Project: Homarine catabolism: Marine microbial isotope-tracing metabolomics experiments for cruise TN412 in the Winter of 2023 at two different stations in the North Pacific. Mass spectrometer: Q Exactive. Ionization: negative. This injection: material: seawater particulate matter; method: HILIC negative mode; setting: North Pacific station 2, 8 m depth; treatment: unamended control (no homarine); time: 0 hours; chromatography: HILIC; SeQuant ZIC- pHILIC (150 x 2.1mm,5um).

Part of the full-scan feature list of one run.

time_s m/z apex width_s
1458 85.999 4.5e4 8
1459 87.008 3.1e5 73
1459 104.024 1.8e5 78
1459 112.014 1.1e5 58
1459 104.034 5.6e4 10
1459 100.998 5.5e4 30
1459 113.023 4.7e4 25
1459 107.011 4.5e4 7
1460 94.029 4.5e5 84
1460 112.003 2.5e5 51
1460 117.029 6.6e4 17
1460 151.014 6.5e4 41
1460 195.088 4.3e4 13
1461 127.050 3.9e5 88
1461 94.004 3.3e5 70
1461 127.014 2.3e5 59
1461 143.045 1.7e5 27
1461 170.056 1.6e5 35
1461 112.998 9.6e4 46
1461 221.068 8.7e4 28
1461 64.018 7.2e4 40
1461 198.052 5.5e4 45
1461 73.040 5.5e4 29
1461 210.052 5.0e4 13
1461 142.014 4.6e4 7
1462 80.964 5.2e5 75
1462 84.019 4.2e5 83
1462 72.008 4.0e5 66
1462 100.003 3.5e5 48
1462 129.030 3.0e5 61
1462 153.030 2.6e5 66
1462 115.014 2.4e5 74
1462 102.019 2.4e5 55
1462 79.029 2.3e5 75
1462 182.057 2.2e5 60
1462 121.029 2.0e5 64
1462 151.062 1.6e5 52
1462 124.014 1.5e5 38
1462 174.067 1.4e5 22
1462 117.020 1.3e5 9
1462 99.055 1.0e5 41
1462 181.073 9.6e4 41
1462 93.028 9.2e4 26
1462 77.013 8.9e4 15
1462 130.014 8.8e4 13
1462 84.044 8.0e4 16
1462 144.029 7.6e4 36
1462 197.068 6.9e4 23
1462 185.046 6.9e4 39
1462 159.040 6.8e4 30
1462 114.030 6.8e4 16
1462 157.061 6.8e4 29
1462 171.138 6.6e4 31
1462 61.988 6.2e4 18
1462 412.849 6.2e4 6
1462 146.054 5.8e4 46
1462 147.019 5.8e4 47
1462 117.091 4.7e4 12
1463 135.055 1.9e5 94
1463 190.062 1.2e5 60
1463 139.062 7.0e4 19
1463 103.003 6.7e4 40
1463 171.040 6.3e4 39
1463 108.008 5.1e4 28
1463 112.027 5.0e4 18
1463 178.073 5.0e4 7
1463 75.019 4.6e4 32
1464 213.074 1.2e5 9
1464 122.043 7.6e4 25
1464 247.912 7.3e4 12
1464 184.072 6.9e4 31
1464 148.014 6.2e4 72
1464 350.868 5.0e4 7
1464 209.068 9.0e4 54
1464 300.894 9.0e4 11
1464 143.035 6.8e4 44
1464 292.906 5.9e4 12
1464 342.880 5.8e4 6
1465 94.979 3.7e5 40
1465 132.019 1.9e5 54
1465 114.038 6.2e4 24
1465 98.043 6.1e4 17
1465 81.008 5.7e4 30
1465 280.898 5.5e4 7
1465 161.035 5.5e4 54
1465 145.040 5.0e4 7
1465 93.019 4.8e4 14
1465 71.024 4.4e4 12
1466 96.044 7.9e4 43
1466 157.025 6.5e4 11
1467 106.016 7.1e4 17
1467 333.880 6.7e4 10
1467 103.029 5.9e4 21
1467 459.841 5.7e4 6
1468 90.019 9.2e4 32
1468 353.877 8.2e4 4
1468 88.039 7.8e4 18
1468 162.078 5.7e4 13
1468 431.857 4.4e4 9
1469 153.066 7.8e4 46
